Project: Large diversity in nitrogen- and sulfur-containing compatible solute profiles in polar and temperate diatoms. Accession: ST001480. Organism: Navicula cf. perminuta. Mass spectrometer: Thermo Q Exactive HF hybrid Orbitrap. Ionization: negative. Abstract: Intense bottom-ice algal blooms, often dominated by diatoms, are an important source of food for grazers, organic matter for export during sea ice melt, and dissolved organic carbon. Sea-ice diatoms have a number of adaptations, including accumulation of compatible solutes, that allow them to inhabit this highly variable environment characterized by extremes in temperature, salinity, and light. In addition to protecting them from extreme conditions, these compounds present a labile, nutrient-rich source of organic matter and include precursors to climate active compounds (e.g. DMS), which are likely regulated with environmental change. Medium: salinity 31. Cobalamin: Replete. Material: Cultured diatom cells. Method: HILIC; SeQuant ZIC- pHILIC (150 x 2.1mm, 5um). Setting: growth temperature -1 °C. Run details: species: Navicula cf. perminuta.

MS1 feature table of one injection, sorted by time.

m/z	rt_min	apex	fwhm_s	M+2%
107.043	16.99	5.2e5	6	-
110.035	16.99	4.8e5	5	-
124.051	16.99	4.7e5	6	-
147.067	16.99	3.9e5	6	-
96.056	16.99	2.6e5	46	-
139.050	16.99	2.1e5	19	-
110.043	16.99	1.9e5	12	-
133.059	16.99	1.5e5	8	-
123.901	16.99	1.2e5	20	-
81.045	17.00	6.3e5	17	-
107.024	17.00	5.5e5	10	-
125.035	17.00	3.8e5	9	-
97.040	17.00	3.7e5	21	-
158.046	17.00	1.8e5	9	-
98.035	17.00	1.8e5	9	-
108.039	17.00	1.6e5	19	-
164.082	17.00	1.5e5	11	-
171.012	17.00	1.4e5	22	-
146.055	17.00	1.4e5	7	-
159.030	17.00	1.1e5	10	-
61.005	17.02	2.8e5	15	-
166.957	17.02	1.3e5	16	-
112.998	17.02	1.2e5	16	-
107.037	17.02	1.2e5	7	-
143.107	17.03	1.6e5	48	-
185.083	17.05	1.1e5	9	-
60.957	17.07	3.2e5	29	-
61.005	17.07	2.4e5	11	-
95.979	17.07	1.8e5	23	-
249.970	17.07	1.5e5	13	-
96.976	17.07	1.3e5	15	-
225.089	17.08	9.3e4	8	-
116.934	17.08	8.9e4	17	-
162.959	17.10	3.4e5	117	-
87.019	17.10	1.6e5	48	-
256.891	17.10	1.5e5	11	-
328.880	17.11	1.5e5	12	-
141.001	17.13	1.6e5	9	-
61.006	17.16	2.7e5	19	-
227.476	17.16	1.8e5	32	-
112.985	17.16	1.1e5	11	-
61.027	17.18	3.1e5	15	-
80.011	17.19	1.4e5	27	-
85.028	17.19	1.3e5	23	-
149.008	17.22	1.3e5	21	-
120.019	17.24	2.0e5	16	-
184.062	17.24	1.8e5	13	-
183.067	17.24	1.5e5	8	-
258.882	17.26	1.6e5	11	-
91.021	17.27	1.5e5	55	-
73.028	17.27	1.3e5	23	-
66.009	17.29	6.3e5	10	-
90.009	17.29	6.1e5	7	-
149.046	17.29	3.7e5	10	-
60.957	17.29	2.6e5	23	-
60.967	17.29	2.3e5	7	-
110.043	17.29	2.0e5	8	-
191.057	17.29	1.9e5	20	-
138.030	17.29	1.8e5	11	-
328.880	17.29	1.7e5	9	-
228.089	17.29	1.5e5	13	-
199.062	17.29	1.4e5	8	-
87.044	17.29	1.3e5	23	-
101.060	17.29	1.3e5	22	-
225.089	17.29	1.2e5	13	-
61.998	17.32	2.4e5	6	-
148.952	17.32	1.2e5	10	-
165.078	17.34	1.7e5	16	-
123.901	17.34	1.4e5	12	-
255.100	17.35	1.0e5	8	-
61.027	17.37	2.8e5	10	-
115.003	17.37	1.2e5	8	-
159.067	17.38	5.5e5	10	-
171.067	17.38	5.3e5	10	-
90.009	17.38	5.2e5	6	-
133.051	17.38	5.2e5	7	-
93.008	17.38	3.8e5	6	-
147.067	17.38	3.6e5	10	-
144.056	17.38	3.3e5	6	-
146.072	17.38	3.2e5	7	-
201.078	17.38	2.1e5	4	-
89.013	17.38	1.9e5	18	-
123.019	17.38	1.9e5	10	-
113.035	17.38	1.9e5	19	-
140.046	17.38	1.8e5	5	-
174.067	17.38	1.8e5	29	-
139.050	17.38	1.6e5	15	-
164.082	17.38	1.6e5	13	-
135.030	17.38	1.5e5	12	-
142.040	17.38	1.5e5	12	-
123.055	17.40	6.1e5	7	-
157.051	17.40	6.0e5	13	-
186.078	17.40	4.7e5	7	-
108.019	17.40	4.2e5	5	-
173.083	17.40	2.1e5	19	-
228.932	17.42	2.4e5	80	-
141.001	17.42	1.4e5	10	-
118.941	17.43	6.0e5	145	-
61.027	17.43	2.4e5	9	-
74.993	17.43	1.5e5	41	-
171.012	17.43	1.3e5	16	-
249.970	17.49	1.3e5	25	-
200.094	17.51	1.2e5	9	-
61.017	17.53	3.5e5	33	-
60.967	17.53	2.7e5	32	-
138.019	17.54	9.9e4	8	-
124.051	17.56	4.1e5	6	-
173.046	17.56	2.3e5	8	-
67.029	17.56	2.2e5	12	-
146.035	17.56	2.1e5	14	-
150.030	17.56	2.1e5	8	-
120.019	17.56	1.8e5	13	-
228.089	17.56	1.8e5	7	-
89.013	17.56	1.6e5	16	-
141.001	17.56	1.3e5	7	-
66.009	17.57	6.0e5	15	-
150.067	17.57	5.5e5	7	-
173.083	17.57	2.3e5	16	-
123.019	17.57	1.9e5	11	-
179.057	17.57	1.8e5	11	-
134.071	17.57	1.7e5	9	-
69.008	17.57	1.4e5	5	-
185.083	17.57	1.1e5	11	-
64.000	17.59	1.5e5	18	-
60.974	17.62	1.9e5	6	-
105.935	17.62	1.3e5	17	-
283.637	17.64	8.0e4	8	-
61.027	17.65	3.0e5	15	-
111.055	17.69	3.7e5	10	-
108.056	17.69	2.0e5	6	-
127.050	17.69	2.0e5	8	-
133.059	17.69	1.4e5	14	-
119.061	17.69	1.4e5	18	-
161.083	17.69	1.3e5	16	-
139.051	17.69	1.3e5	19	-
151.051	17.69	1.2e5	11	-
82.040	17.70	5.4e5	7	-
125.035	17.70	3.8e5	9	-
99.019	17.70	2.9e5	8	-
227.476	17.70	2.0e5	11	-
94.004	17.70	1.8e5	9	-
110.024	17.70	1.3e5	27	-
160.062	17.70	1.1e5	5	-
205.073	17.72	1.6e5	7	-
135.055	17.72	1.5e5	14	-
213.088	17.72	1.5e5	9	-
198.954	17.72	1.5e5	19	-
172.062	17.73	1.9e5	7	-
328.880	17.73	1.4e5	8	-
249.970	17.73	1.4e5	16	-
184.062	17.73	1.4e5	11	-
60.869	17.75	6.5e5	21	-
61.115	17.75	6.0e5	6	-
67.029	17.75	2.5e5	6	-
134.071	17.75	1.7e5	7	-
110.043	17.75	1.7e5	7	-
88.003	17.75	1.4e5	23	-
237.125	17.77	1.3e5	13	-
216.909	17.77	1.2e5	10	-
101.060	17.77	9.7e4	6	-
85.028	17.77	9.3e4	9	-
188.939	17.78	2.2e5	46	-
171.012	17.78	9.5e4	7	-
61.010	17.80	1.3e5	10	-
105.935	17.82	1.2e5	8	-
117.019	17.82	1.1e5	10	-
74.993	17.85	1.4e5	29	-
91.021	17.85	1.4e5	28	-
80.011	17.85	1.3e5	19	-
60.981	17.87	5.6e5	14	-
61.027	17.87	2.7e5	18	-
112.985	17.88	1.1e5	7	-
61.115	17.90	6.1e5	20	-
101.060	17.91	1.5e5	30	-
258.921	17.91	1.0e5	10	-
165.040	17.91	1.0e5	11	-
141.001	17.93	1.4e5	16	-
214.081	17.96	2.2e5	14	-
256.891	17.96	1.2e5	8	-
149.008	17.96	1.1e5	16	-
157.051	17.98	5.7e5	17	-
133.051	17.98	5.3e5	10	-
202.073	17.98	3.2e5	7	-
172.062	17.98	2.7e5	8	-
116.024	17.98	2.6e5	13	-
190.073	17.98	2.2e5	26	-
120.019	17.98	2.0e5	10	-
146.035	17.98	2.0e5	14	-
115.039	17.98	1.8e5	61	-
156.056	17.98	1.5e5	9	-
112.039	17.98	1.3e5	18	-
89.023	17.98	1.1e5	9	-
145.097	17.99	3.0e5	24	-
165.078	17.99	1.4e5	12	-
112.998	17.99	1.3e5	47	-
108.039	18.01	1.2e5	8	-
123.901	18.01	1.2e5	28	-
66.009	18.03	6.4e5	6	-
110.035	18.03	4.7e5	9	-
108.019	18.03	4.4e5	6	-
